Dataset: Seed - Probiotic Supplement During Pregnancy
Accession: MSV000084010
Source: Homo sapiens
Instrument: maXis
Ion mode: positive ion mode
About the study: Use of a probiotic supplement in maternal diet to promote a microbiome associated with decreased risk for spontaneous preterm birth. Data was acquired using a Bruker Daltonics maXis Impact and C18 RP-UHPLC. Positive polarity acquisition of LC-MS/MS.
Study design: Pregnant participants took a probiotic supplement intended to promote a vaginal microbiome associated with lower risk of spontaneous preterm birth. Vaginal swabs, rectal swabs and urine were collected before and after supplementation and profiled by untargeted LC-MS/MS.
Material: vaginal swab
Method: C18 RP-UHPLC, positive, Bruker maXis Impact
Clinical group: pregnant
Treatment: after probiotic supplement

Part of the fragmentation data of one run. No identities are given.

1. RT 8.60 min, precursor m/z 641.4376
                m/e  relative abundance
            137.006                   4
            641.436                 100

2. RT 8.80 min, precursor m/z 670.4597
                m/e  relative abundance
            123.008                   4
            670.459                 100

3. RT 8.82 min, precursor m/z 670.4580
                m/e  relative abundance
            670.460                 100

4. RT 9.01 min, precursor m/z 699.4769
                m/e  relative abundance
            699.388                   3
            699.478                 100

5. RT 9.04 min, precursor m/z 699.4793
                m/e  relative abundance
            184.070                   2
            699.478                 100

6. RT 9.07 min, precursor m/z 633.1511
                m/e  relative abundance
            184.887                   1
            223.062                   1
            267.005                   1
            299.060                   1
            356.066                   2
            357.066                   3
            633.152                 100

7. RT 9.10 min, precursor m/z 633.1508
                m/e  relative abundance
             73.046                   2
            184.890                   2
            224.063                   2
            266.997                   2
            285.010                   2
            355.074                   3
            357.068                   3
            633.151                 100

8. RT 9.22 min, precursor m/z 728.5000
                m/e  relative abundance
            337.108                   2
            546.634                   2
            725.488                   3
            726.178                   2
            728.500                 100

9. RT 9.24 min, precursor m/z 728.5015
                m/e  relative abundance
            284.812                   2
            728.498                 100

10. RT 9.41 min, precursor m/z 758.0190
                m/e  relative abundance
            184.072                   7
            758.023                 100

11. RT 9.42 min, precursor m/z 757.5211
                m/e  relative abundance
            184.074                   3
            757.521                 100

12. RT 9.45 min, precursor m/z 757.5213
                m/e  relative abundance
            184.072                   3
            389.255                   1
            757.521                 100

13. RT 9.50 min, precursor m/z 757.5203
                m/e  relative abundance
            184.072                   2
            505.337                   1
            757.520                 100

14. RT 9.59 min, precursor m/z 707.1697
                m/e  relative abundance
            184.073                   1
            184.891                   1
            207.034                   1
            223.062                   1
            224.065                   1
            281.048                   1
            283.049                   1
            285.004                   1
            342.020                   1
            343.014                   1
            355.074                   1
            356.074                   1
            357.066                   2
            358.068                   1
            361.023                   1
            430.091                   1
            431.088                   1
            707.170                 100

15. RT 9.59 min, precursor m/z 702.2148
                m/e  relative abundance
            147.064                  18
            149.045                   9
            184.074                  19
            184.890                  11
            207.036                  12
            223.064                  48
            224.063                   7
            225.040                  14
            267.001                  13
            268.003                   8
            281.049                  24
            282.050                  14
            285.007                  18
            299.060                  30
            300.065                  11
            301.058                   9
            341.020                  32
            342.018                  14
            343.017                   8
            355.070                 100
            356.070                  49
            357.065                  21
            359.026                  25
            361.022                   7
            371.097                  11
            373.096                   8
            429.084                  16
            430.087                   8
            431.090                  13

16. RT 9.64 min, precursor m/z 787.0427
                m/e  relative abundance
            184.071                  11
            185.072                   1
            284.817                   2
            783.871                   4
            784.208                   2
            784.561                   1
            785.026                   1
            785.139                   1
            785.185                   1
            785.531                   4
            787.044                 100

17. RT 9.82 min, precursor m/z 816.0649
                m/e  relative abundance
            337.112                   2
            814.551                   5
            816.062                 100

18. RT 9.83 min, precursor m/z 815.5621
                m/e  relative abundance
            505.334                   1
            815.564                 100

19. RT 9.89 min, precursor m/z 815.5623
                m/e  relative abundance
            184.072                   1
            284.806                   1
            563.372                   1
            815.564                 100

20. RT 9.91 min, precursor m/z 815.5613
                m/e  relative abundance
            117.089                   1
            184.074                   1
            815.561                 100

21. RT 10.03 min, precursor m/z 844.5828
                m/e  relative abundance
            337.102                   2
            844.583                 100

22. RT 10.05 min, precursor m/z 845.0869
                m/e  relative abundance
            342.764                   1
            843.575                  12
            845.085                 100

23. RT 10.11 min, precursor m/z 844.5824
                m/e  relative abundance
            679.458                   1
            844.584                 100

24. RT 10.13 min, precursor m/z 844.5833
                m/e  relative abundance
            337.108                   1
            844.584                 100

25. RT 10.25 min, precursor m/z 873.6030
                m/e  relative abundance
            117.959                   4
            190.904                   5
            873.605                 100

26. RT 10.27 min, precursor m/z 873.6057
                m/e  relative abundance
            190.899                   2
            337.106                   2
            873.604                 100

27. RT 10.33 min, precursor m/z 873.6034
                m/e  relative abundance
            190.901                   1
            621.424                   1
            873.603                 100

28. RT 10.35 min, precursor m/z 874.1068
                m/e  relative abundance
            190.896                   1
            872.597                   7
            874.104                 100

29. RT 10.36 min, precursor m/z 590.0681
                m/e  relative abundance
            142.936                   7
            174.069                   4
            590.068                 100

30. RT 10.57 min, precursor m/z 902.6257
                m/e  relative abundance
            337.115                   2
            899.628                   3
            899.961                   7
            900.283                   2
            900.624                   2
            902.624                 100

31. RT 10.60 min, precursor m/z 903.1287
                m/e  relative abundance
            119.952                   2
            157.119                   2
            899.954                   2
            900.310                   2
            901.614                   4
            903.124                 100

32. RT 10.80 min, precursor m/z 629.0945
                m/e  relative abundance
            115.964                   2
            285.012                   2
            299.054                   2
            355.070                   3
            365.141                   2
            629.094                 100

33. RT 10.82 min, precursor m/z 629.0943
                m/e  relative abundance
            117.959                   3
            175.067                   2
            250.863                   2
            285.007                   2
            355.061                   3
            626.295                   2
            629.093                 100

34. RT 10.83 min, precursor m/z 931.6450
                m/e  relative abundance
            115.965                   4
            931.648                 100

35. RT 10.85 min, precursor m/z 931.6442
                m/e  relative abundance
            190.898                   3
            327.004                   4
            931.646                 100

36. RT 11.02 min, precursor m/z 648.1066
                m/e  relative abundance
            117.092                   3
            117.956                   2
            648.107                 100

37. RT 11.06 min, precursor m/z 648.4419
                m/e  relative abundance
            115.962                   2
            337.109                   3
            621.408                   1
            648.442                 100

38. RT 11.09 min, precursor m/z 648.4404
                m/e  relative abundance
            115.961                   1
            337.108                   1
            447.285                   1
            648.440                 100

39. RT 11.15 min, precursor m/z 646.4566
                m/e  relative abundance
            117.960                  98
            438.286                 100

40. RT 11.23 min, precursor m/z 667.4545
                m/e  relative abundance
            115.964                   5
            429.295                   6
            667.453                 100
